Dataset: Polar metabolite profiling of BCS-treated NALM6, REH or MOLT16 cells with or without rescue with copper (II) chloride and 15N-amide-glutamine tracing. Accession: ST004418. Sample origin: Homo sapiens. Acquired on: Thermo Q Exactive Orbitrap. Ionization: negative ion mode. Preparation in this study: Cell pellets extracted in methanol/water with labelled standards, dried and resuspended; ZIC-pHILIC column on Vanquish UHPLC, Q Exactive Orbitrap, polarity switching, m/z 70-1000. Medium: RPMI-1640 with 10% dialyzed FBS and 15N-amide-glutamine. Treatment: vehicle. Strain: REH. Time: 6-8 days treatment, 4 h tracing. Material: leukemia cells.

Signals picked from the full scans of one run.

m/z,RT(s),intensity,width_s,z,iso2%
231.016,807,2.8e5,14,-,-
159.031,807,2.3e5,17,-,-
143.000,808,1.7e5,41,-,-
259.010,812,2.5e5,17,1,-
229.960,814,3.3e5,23,-,-
187.967,814,2.4e5,15,-,-
313.005,815,3.7e5,64,1,-
129.021,816,1.2e6,41,-,-
215.998,816,1.7e5,20,-,-
199.009,817,5.2e5,47,-,-
163.026,817,2.4e5,123,-,-
337.042,818,8.4e5,29,-,-
145.016,825,1.6e6,61,1,-
99.009,825,4.6e5,326,-,-
292.979,825,1.9e5,17,-,-
95.980,831,3.6e5,147,-,-
129.021,833,1.1e6,8,-,-
345.058,833,6.2e5,14,1,-
319.032,833,5.7e5,18,-,-
110.026,834,7.2e5,9,-,-
373.042,834,2.6e5,15,1,-
320.083,836,1.7e5,12,-,-
685.099,837,3.1e5,11,1,-
128.037,837,9.7e5,30,1,-
216.052,837,8.2e5,14,1,-
159.529,837,7.9e5,15,2,-
172.063,837,3.1e5,14,-,-
146.047,837,2.4e5,18,-,-
502.015,837,2.2e5,11,1,-
196.063,837,2.0e5,14,-,-
240.052,838,2.3e6,12,1,-
663.116,838,6.4e5,10,1,-
364.027,838,5.8e5,17,1,4
424.037,838,3.5e5,12,1,-
641.134,838,2.4e5,9,1,6
358.019,838,1.8e5,15,1,-
342.045,839,2.2e6,15,1,2
284.042,839,3.0e5,14,1,-
386.009,839,1.6e5,20,-,-
335.063,840,9.7e5,15,1,2
217.036,840,1.8e5,21,-,-
273.062,842,4.1e5,14,1,-
435.079,842,2.0e5,31,-,-
424.055,843,2.5e5,15,-,-
275.042,843,2.1e5,17,1,-
129.021,846,1.1e6,41,-,-
153.114,846,1.8e5,20,-,-
128.037,855,7.4e5,24,-,-
347.027,870,1.3e6,18,1,-
138.021,871,7.0e5,6,-,-
174.109,875,2.3e5,24,-,-
131.084,878,9.4e5,14,1,-
178.061,878,2.7e5,24,-,-
145.016,880,1.2e6,76,-,-
195.088,880,4.9e5,27,1,-
235.080,880,2.1e5,23,-,-
183.114,881,1.5e6,24,-,-
138.095,881,3.1e5,24,-,-
205.096,883,2.2e5,26,-,-
129.021,884,9.8e5,9,-,-
128.037,884,7.2e5,32,-,-
194.907,886,4.4e5,54,-,-
116.930,889,4.2e5,38,-,-
138.021,890,6.7e5,20,-,-
129.021,892,9.4e5,6,-,-
254.983,899,3.9e5,15,-,-
129.021,899,9.2e5,46,-,-
138.021,899,6.5e5,6,-,-
166.056,918,1.9e5,404,-,-
170.011,927,3.8e5,159,-,-
384.004,927,2.1e5,17,-,-
214.001,929,1.1e6,157,-,-
141.021,929,2.0e5,17,-,-
145.016,930,9.3e5,26,-,-
128.037,936,7.2e5,39,-,-
138.021,939,6.6e5,15,-,-
213.983,946,1.5e6,35,1,-
89.025,946,5.4e5,125,-,-
96.970,946,3.6e5,194,-,-
378.989,948,4.3e5,18,-,-
366.971,950,1.7e5,22,-,-
412.956,950,1.2e6,20,1,3
128.037,950,6.7e5,100,-,-
426.956,951,2.4e5,15,1,-
168.985,952,1.9e5,25,-,-
411.964,953,2.5e6,21,-,-
432.943,953,2.7e5,19,-,-
258.922,958,3.0e5,275,-,-
129.021,959,7.4e5,124,-,-
335.009,967,3.0e5,23,-,-
141.003,967,2.9e5,20,1,-
232.926,967,2.9e5,233,-,-
172.959,983,1.3e6,266,-,-
138.021,987,5.5e5,6,-,-
363.978,993,6.2e5,20,-,-
138.021,1003,6.0e5,17,-,-
381.989,1006,2.4e5,20,1,5
145.016,1009,8.5e5,76,-,-
138.021,1012,5.7e5,12,-,-
406.904,1024,2.3e5,187,-,-
257.982,1026,2.3e5,3,1,-
145.016,1030,7.2e5,31,-,-
425.972,1033,2.6e5,20,1,6
154.949,1035,5.9e5,265,-,-
138.021,1040,5.9e5,28,-,-
328.926,1049,3.7e5,203,-,-
250.949,1052,2.4e5,213,-,-
314.887,1063,1.9e5,198,-,-
94.993,1066,3.4e5,181,-,-
145.016,1071,6.2e5,19,-,-
94.993,1088,3.8e5,9,-,-
172.972,1088,1.8e5,232,-,-
94.993,1094,3.7e5,8,-,-
204.914,1095,1.8e5,232,-,-
180.960,1103,1.8e5,221,-,-
254.920,1103,1.8e5,124,-,-
99.009,1112,2.8e5,15,-,-
365.994,1114,3.5e5,23,1,-
244.907,1114,2.1e5,77,-,-
246.931,1116,1.8e5,93,-,-
310.879,1117,1.7e5,39,-,-
94.993,1119,4.2e5,31,-,-
99.009,1120,2.8e5,5,-,-
80.012,1122,4.5e5,6,-,-
99.009,1125,2.9e5,9,-,-
140.980,1128,2.2e6,7,-,-
966.013,1128,2.9e5,7,-,-
979.343,1128,2.2e5,9,-,-
122.964,1129,2.9e5,9,-,-
200.959,1129,2.1e5,12,-,-
188.931,1131,3.0e5,7,-,-
229.023,1131,1.7e5,3,-,-
82.975,1132,1.3e6,9,-,-
79.865,1132,1.7e5,6,-,-
789.739,1134,2.3e5,17,-,-
792.743,1134,2.3e5,7,-,-
813.735,1134,2.0e5,12,-,-
180.928,1135,8.4e5,38,-,-
124.003,1135,5.6e5,12,-,-
378.887,1135,5.1e5,22,-,-
91.639,1135,4.4e5,23,-,-
228.842,1135,3.3e5,7,-,-
127.005,1135,2.9e5,9,-,-
375.871,1135,2.5e5,4,-,-
143.109,1135,2.3e5,371,-,-
661.450,1135,2.1e5,4,-,-
140.935,1135,2.1e5,10,-,-
400.659,1135,1.7e5,9,-,-
203.988,1136,1.7e6,33,-,-
162.954,1136,8.6e5,12,-,-
164.979,1136,7.0e5,27,-,-
246.943,1136,3.3e5,17,-,-
845.726,1136,3.1e5,13,-,-
294.927,1136,2.2e5,27,-,-
123.005,1136,1.9e5,13,-,-
369.386,1136,1.8e5,22,-,-
401.084,1136,1.8e5,7,-,-
185.113,1136,1.6e5,7,-,-
372.894,1138,3.1e5,37,-,-
246.899,1138,7.0e5,29,-,-
122.964,1138,4.5e5,9,-,-
288.888,1138,3.9e5,17,-,-
99.009,1138,3.9e5,16,-,-
243.980,1138,3.7e5,3,-,-
79.865,1138,3.4e5,6,-,-
354.860,1138,2.1e5,18,-,-
164.966,1139,1.8e6,33,-,-
739.260,1139,1.1e6,20,-,-
334.914,1139,7.0e5,15,-,-
188.949,1139,3.8e5,13,-,-
306.922,1139,3.1e5,32,-,-
161.953,1139,3.0e5,6,-,-
73.978,1139,2.5e5,12,-,-
402.373,1139,2.5e5,16,-,-
620.813,1139,2.2e5,22,-,-
394.853,1139,2.1e5,22,-,-
122.933,1139,1.8e5,19,-,-
388.888,1139,1.8e5,5,-,-
352.863,1140,7.0e5,22,-,-
420.865,1140,4.3e5,7,-,-
335.059,1140,2.0e5,17,-,-
526.830,1141,2.3e6,22,-,-
270.943,1141,2.2e6,29,-,-
758.754,1141,1.3e6,25,1,-
686.278,1141,1.2e6,19,2,-
732.093,1141,1.0e6,20,-,-
162.968,1141,9.9e5,20,-,-
895.370,1141,8.3e5,23,-,-
580.313,1141,8.2e5,21,-,-
400.896,1141,7.9e5,26,-,-
190.956,1141,7.8e5,35,-,-
334.918,1141,7.5e5,27,-,-
286.891,1141,6.7e5,29,-,-
400.891,1141,6.3e5,25,-,-
163.996,1141,5.9e5,17,-,-
294.918,1141,5.3e5,26,-,-
707.771,1141,5.3e5,19,-,-
248.896,1141,3.8e5,6,-,-
931.193,1141,3.4e5,20,-,-
116.964,1141,3.3e5,29,-,-
229.023,1141,3.1e5,14,-,-
100.002,1141,2.8e5,16,-,-
768.083,1141,2.8e5,6,-,-
440.893,1141,2.7e5,13,-,-
244.964,1141,2.6e5,16,-,-
697.105,1141,2.5e5,14,-,-
873.713,1141,2.4e5,19,-,-
82.087,1141,2.2e5,7,-,-
76.200,1141,2.1e5,7,-,-
220.920,1141,2.0e5,6,-,-
367.907,1141,2.0e5,4,-,-
70.312,1141,1.8e5,10,-,-
189.009,1141,1.8e5,19,-,-
309.952,1142,2.1e6,27,1,-
416.900,1142,1.4e6,25,-,-
442.866,1142,1.3e6,25,-,-
362.892,1142,5.8e5,25,-,-
343.897,1142,4.3e5,26,-,-
522.864,1142,4.0e5,20,-,-
336.901,1142,2.0e6,26,1,-
897.705,1142,1.9e6,22,-,-
376.908,1142,1.8e6,27,-,-
189.944,1142,1.5e6,33,-,-
480.854,1142,1.2e6,24,-,-
950.687,1142,1.1e6,25,-,-
508.837,1142,9.4e5,22,-,-
277.925,1142,8.9e5,26,-,-
696.772,1142,8.1e5,8,-,-
190.945,1142,7.9e5,33,-,-
296.919,1142,7.2e5,22,-,-
402.885,1142,4.9e5,14,-,-
237.933,1142,3.5e5,12,-,-
228.839,1142,3.5e5,15,-,-
655.291,1142,3.4e5,4,2,-
458.828,1142,3.4e5,22,-,-
692.783,1142,2.6e5,23,-,-
567.831,1142,2.6e5,14,-,-
400.655,1142,2.4e5,13,-,-
334.732,1142,2.3e5,14,-,-
387.879,1142,1.9e5,12,-,-
564.792,1142,1.8e5,4,-,-
666.282,1143,1.3e6,20,2,-
633.296,1143,9.6e5,22,-,-
375.924,1143,5.3e5,23,-,-
335.398,1143,3.0e5,14,-,-
652.791,1144,2.4e6,22,1,50
908.708,1144,2.3e6,26,-,-
230.937,1144,2.2e6,29,-,-
272.922,1144,2.1e6,7,-,-
802.739,1144,1.6e6,20,-,-
719.264,1144,1.3e6,17,2,-
772.246,1144,1.1e6,19,-,-
864.719,1144,1.1e6,22,-,-
482.872,1144,8.9e5,23,-,-
683.441,1144,8.6e5,23,-,-
156.957,1144,7.2e5,20,-,-
792.242,1144,7.1e5,16,2,-
825.228,1144,7.0e5,25,-,-
91.640,1144,7.0e5,19,-,-
944.021,1144,6.2e5,9,-,-
760.754,1144,6.0e5,10,-,-
838.393,1144,5.8e5,12,-,-
188.931,1144,5.5e5,13,-,-
866.718,1144,5.4e5,17,-,-
754.418,1144,4.6e5,12,-,-
898.207,1144,4.5e5,19,-,-
878.211,1144,3.9e5,27,2,-
966.012,1144,3.8e5,22,-,-
979.343,1144,3.8e5,10,-,-
188.957,1144,3.2e5,10,-,-
150.964,1144,3.2e5,17,-,-
694.761,1144,2.7e5,7,-,-
527.832,1144,2.6e5,3,-,-
100.219,1144,2.3e5,27,-,-
386.882,1144,2.1e5,10,-,-
82.087,1144,2.1e5,6,-,-
401.082,1144,2.0e5,17,-,-
478.859,1144,1.9e5,31,-,-
468.856,1145,3.3e5,19,-,-
310.936,1145,1.9e6,29,1,-
82.975,1145,1.7e6,28,-,-
296.908,1145,1.6e6,29,-,-
484.852,1145,1.5e6,23,-,-
789.405,1145,1.4e6,25,-,-
613.299,1145,1.3e6,20,-,-
767.415,1145,1.2e6,16,-,-
295.406,1145,1.2e6,20,-,-
970.683,1145,1.1e6,22,-,-
754.083,1145,1.1e6,29,-,-
560.317,1145,1.1e6,19,-,-
983.673,1145,1.0e6,29,-,-
873.379,1145,7.9e5,38,-,-
134.975,1145,6.1e5,35,-,-
813.735,1145,5.2e5,10,-,-
392.856,1145,5.0e5,21,-,-
82.973,1145,4.1e5,23,-,-
79.865,1145,4.1e5,12,-,-
408.884,1145,4.0e5,14,-,-
732.429,1145,3.6e5,10,-,-
182.924,1145,3.6e5,28,-,-
825.395,1145,3.4e5,7,-,-
165.975,1145,3.4e5,22,-,-
590.816,1145,3.2e5,20,-,-
356.905,1145,3.1e5,19,-,-
384.876,1145,2.6e5,12,-,-
601.807,1145,2.5e5,10,-,-
388.888,1145,2.3e5,12,-,-
498.820,1145,2.3e5,13,-,-
697.440,1145,1.6e5,6,-,-
96.989,1147,2.7e6,39,-,-
204.972,1147,2.5e6,32,-,-
877.709,1147,2.3e6,25,-,-
507.837,1147,1.5e6,25,-,-
860.048,1147,1.3e6,27,-,-
838.058,1147,1.2e6,22,-,-
294.921,1147,6.7e5,29,-,-
124.003,1147,6.1e5,13,-,-
315.402,1147,5.6e5,16,-,-
185.977,1147,5.5e5,30,-,-
124.973,1147,5.3e5,35,-,-
527.332,1147,3.3e5,14,-,-
951.189,1147,2.6e5,10,-,-
70.313,1147,2.5e5,12,-,-
83.726,1147,2.1e5,26,-,-
412.887,1147,1.8e5,8,-,-
489.854,1147,1.7e5,12,-,-
588.837,1148,2.7e5,24,-,-
402.873,1148,2.3e6,27,-,-
441.865,1148,2.2e6,26,-,-
931.695,1148,1.2e6,23,1,-
162.954,1148,8.8e5,7,-,-
256.928,1148,8.0e5,27,-,-
845.225,1148,5.4e5,20,-,-
454.352,1148,4.5e5,19,2,-
168.963,1148,3.5e5,33,-,-
860.717,1148,3.5e5,10,-,-
481.888,1148,2.8e5,22,-,-
102.991,1148,2.5e5,6,-,-
449.862,1148,2.4e5,16,-,-
73.728,1148,2.0e5,27,-,-
844.723,1149,2.7e6,23,-,-
580.814,1149,5.3e5,19,-,-
334.880,1149,4.6e5,19,-,-
749.762,1149,3.6e5,16,-,-
683.775,1149,3.5e5,11,3,-
648.119,1149,3.1e5,17,-,-
873.713,1149,2.9e5,6,-,-
225.970,1149,2.4e5,8,-,-
220.920,1149,2.3e5,6,-,-
661.451,1149,2.3e5,13,-,-
295.039,1149,2.2e5,16,-,-
334.737,1149,2.0e5,10,-,-
600.818,1149,2.0e5,9,-,-
440.893,1151,1.7e5,6,-,-
167.962,1151,5.3e5,36,-,-
163.017,1151,4.0e5,10,-,-
386.881,1151,2.0e5,4,-,-
136.042,1151,1.8e5,9,-,-
865.726,1151,1.7e5,10,-,-
438.866,1151,1.7e5,35,-,-
335.060,1152,1.7e5,16,-,-
122.974,1152,3.3e5,7,-,-
673.796,1152,2.6e5,20,-,-
403.877,1152,1.9e5,12,-,-
70.313,1152,1.9e5,7,-,-
171.962,1154,6.7e5,33,-,-
387.880,1154,1.9e5,6,-,-
246.931,1154,1.7e5,22,-,-
898.708,1155,1.7e5,6,-,-
73.978,1155,1.7e5,7,-,-
162.969,1157,7.8e5,19,-,-
101.990,1157,1.9e5,20,-,-
188.957,1157,1.7e5,12,-,-
140.980,1158,2.2e6,15,-,-
860.382,1158,2.6e5,9,-,-
789.739,1158,1.8e5,13,-,-
895.704,1160,2.7e5,9,-,-
931.025,1161,2.1e5,7,-,-
266.930,1162,3.0e5,32,-,-
180.960,1162,2.0e5,22,-,-
163.017,1162,2.0e5,9,-,-
162.955,1164,3.8e5,10,-,-
825.061,1164,2.1e5,9,-,-
200.959,1167,2.0e5,27,-,-
124.003,1170,2.0e5,4,-,-
830.051,1171,1.8e5,9,-,-
620.785,1172,4.1e5,8,1,-
726.749,1173,3.8e5,9,-,-
673.767,1173,3.5e5,9,1,-
746.745,1173,3.0e5,12,1,-
693.763,1173,3.0e5,10,1,-
779.731,1173,2.6e5,9,1,-
832.713,1173,2.5e5,9,-,-
799.728,1173,2.4e5,9,1,-
852.713,1173,1.8e5,19,-,-
640.781,1174,2.8e5,9,1,-
567.802,1174,2.4e5,8,-,-
587.799,1174,2.4e5,7,1,-
408.856,1174,6.9e5,9,1,-
375.870,1174,4.7e5,9,1,-
